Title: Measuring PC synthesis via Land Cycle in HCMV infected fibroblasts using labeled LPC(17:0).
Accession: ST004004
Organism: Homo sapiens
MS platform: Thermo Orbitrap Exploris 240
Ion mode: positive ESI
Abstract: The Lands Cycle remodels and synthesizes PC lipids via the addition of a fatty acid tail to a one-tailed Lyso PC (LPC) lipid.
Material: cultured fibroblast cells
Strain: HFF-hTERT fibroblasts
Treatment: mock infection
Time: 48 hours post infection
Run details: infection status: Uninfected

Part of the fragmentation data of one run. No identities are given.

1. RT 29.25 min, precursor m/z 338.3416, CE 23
#m/z 相対強度
90.105 0.311
95.959 0.348
113.072 0.378
184.890 0.342
243.949 0.385
338.341 1.000

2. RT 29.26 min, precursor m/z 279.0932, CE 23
#m/z 相対強度
113.051 0.043
124.059 0.037
279.093 1.000

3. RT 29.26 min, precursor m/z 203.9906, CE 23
#m/z 相対強度
88.978 0.315
188.960 0.255
202.089 0.427
203.991 1.000

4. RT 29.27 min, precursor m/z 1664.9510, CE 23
#m/z 相対強度
192.051 0.546
202.089 1.000
231.557 0.527
257.550 0.495
324.243 0.450
344.305 0.432
366.160 0.444
463.156 0.508
472.456 0.460
628.697 0.492
1265.683 0.484
1342.636 0.576
1605.513 0.538

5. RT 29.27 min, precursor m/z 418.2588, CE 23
#m/z 相対強度
103.102 0.760
123.040 0.825
168.810 0.872
228.968 0.886
285.974 1.000
338.180 0.849
388.216 0.972

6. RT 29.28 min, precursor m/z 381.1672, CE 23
#m/z 相対強度
107.064 0.054
163.044 0.059
207.956 0.056
228.964 0.056
247.929 0.071
370.334 0.058
381.167 1.000

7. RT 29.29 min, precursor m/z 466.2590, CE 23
#m/z 相対強度
53.002 0.758
53.987 0.844
102.901 0.801
206.935 0.779
210.102 1.000
213.926 0.695
239.293 0.843
243.940 0.847
413.082 0.978

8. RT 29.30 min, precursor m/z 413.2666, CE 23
#m/z 相対強度
57.935 0.150
59.087 0.140
102.111 0.153
151.144 0.137
228.969 0.242
334.251 0.152
408.009 0.142
413.267 1.000

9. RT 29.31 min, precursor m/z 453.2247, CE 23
#m/z 相対強度
55.484 0.255
86.768 0.202
88.969 0.194
89.550 0.215
90.420 0.246
96.848 0.211
106.546 0.185
178.691 0.235
453.225 1.000

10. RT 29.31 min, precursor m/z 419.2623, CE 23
#m/z 相対強度
68.030 0.479
71.040 0.483
138.905 0.466
141.187 0.553
156.157 0.481
186.983 0.604
202.089 1.000
225.991 0.621

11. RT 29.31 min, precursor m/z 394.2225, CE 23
#m/z 相対強度
129.930 0.423
158.136 0.439
202.089 1.000
230.749 0.516
255.101 0.494

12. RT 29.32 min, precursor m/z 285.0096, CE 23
#m/z 相対強度
55.042 0.305
63.058 0.367
67.073 0.337
81.882 0.339
202.066 0.738
202.089 0.689
208.905 0.365
228.961 1.000

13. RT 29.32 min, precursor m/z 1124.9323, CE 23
#m/z 相対強度
132.821 0.492
164.994 0.482
185.938 0.547
185.951 0.602
198.890 0.564
202.089 1.000
226.932 0.563

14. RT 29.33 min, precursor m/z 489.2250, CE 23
#m/z 相対強度
193.225 0.055
222.162 0.053
381.059 0.063
489.226 1.000

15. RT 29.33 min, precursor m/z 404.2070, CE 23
#m/z 相対強度
95.031 0.955
97.970 0.813
127.863 1.000
231.788 0.928
290.838 0.796
337.310 0.895

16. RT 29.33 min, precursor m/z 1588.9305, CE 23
#m/z 相対強度
156.106 0.643
160.608 0.602
202.089 1.000
559.184 0.569
584.644 0.604
621.264 0.531
658.937 0.531
1053.672 0.604

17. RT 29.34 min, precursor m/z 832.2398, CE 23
#m/z 相対強度
107.967 0.141
209.069 0.095
221.083 0.122
239.095 0.166
281.051 0.130
299.062 0.290
355.070 1.000
359.031 0.140
400.808 0.099
415.037 0.134
422.129 0.101
429.090 0.196
484.270 0.098
503.111 0.098

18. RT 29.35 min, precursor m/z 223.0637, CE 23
#m/z 相対強度
63.025 0.124
66.004 0.113
127.004 0.113
127.042 0.124
202.089 0.255
208.905 0.140
223.063 1.000

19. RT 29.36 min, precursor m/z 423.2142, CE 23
#m/z 相対強度
131.895 0.052
171.029 0.063
222.852 0.064
261.985 0.054
350.881 0.051
423.214 1.000

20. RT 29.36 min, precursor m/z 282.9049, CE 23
#m/z 相対強度
71.049 0.964
121.117 0.969
125.156 0.918
139.843 0.909
141.886 0.917
207.012 0.895
265.815 1.000

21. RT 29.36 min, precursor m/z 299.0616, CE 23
#m/z 相対強度
202.089 0.336
225.128 0.240
228.968 1.000

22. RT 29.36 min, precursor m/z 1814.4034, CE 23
#m/z 相対強度
156.363 0.599
182.320 0.504
189.768 0.513
202.066 0.859
202.089 1.000
210.668 0.623
288.839 0.552
293.036 0.485
309.033 0.579
312.672 0.513
321.035 0.530
321.240 0.507
702.721 0.520
1211.294 0.566
1244.878 0.578

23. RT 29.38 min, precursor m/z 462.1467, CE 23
#m/z 相対強度
111.850 0.974
143.976 0.845
167.794 0.916
204.246 0.930
217.890 0.936
233.200 0.949
252.870 0.880
252.960 1.000
365.706 0.957

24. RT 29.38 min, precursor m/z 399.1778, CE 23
#m/z 相対強度
55.085 0.020
88.978 0.031
99.023 0.023
100.964 0.024
128.145 0.023
149.825 0.024
289.227 0.025
295.228 0.021
399.178 1.000

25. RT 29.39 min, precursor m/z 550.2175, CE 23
#m/z 相対強度
146.992 0.557
151.902 0.691
202.089 1.000
276.903 0.615
329.243 0.535

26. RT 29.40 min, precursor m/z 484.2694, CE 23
#m/z 相対強度
88.979 0.788
140.937 0.461
194.196 0.485
202.089 0.841
228.968 0.729
277.712 0.514
484.275 1.000

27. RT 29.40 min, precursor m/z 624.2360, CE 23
#m/z 相対強度
118.173 0.927
125.362 0.841
128.470 1.000
382.313 0.964

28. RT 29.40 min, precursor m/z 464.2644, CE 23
#m/z 相対強度
50.879 0.838
103.436 0.870
143.285 1.000
228.962 0.912
233.335 0.856
301.506 0.859

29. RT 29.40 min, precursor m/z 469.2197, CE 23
#m/z 相対強度
123.925 0.195
161.911 0.192
184.846 0.186
202.089 0.333
388.725 0.217
405.899 0.177
455.755 0.191
469.219 1.000

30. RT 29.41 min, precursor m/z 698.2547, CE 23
#m/z 相対強度
94.126 0.649
99.116 0.549
295.103 1.000
305.272 0.635
369.125 0.676
373.338 0.668
404.474 0.660
425.802 0.643
510.842 0.614
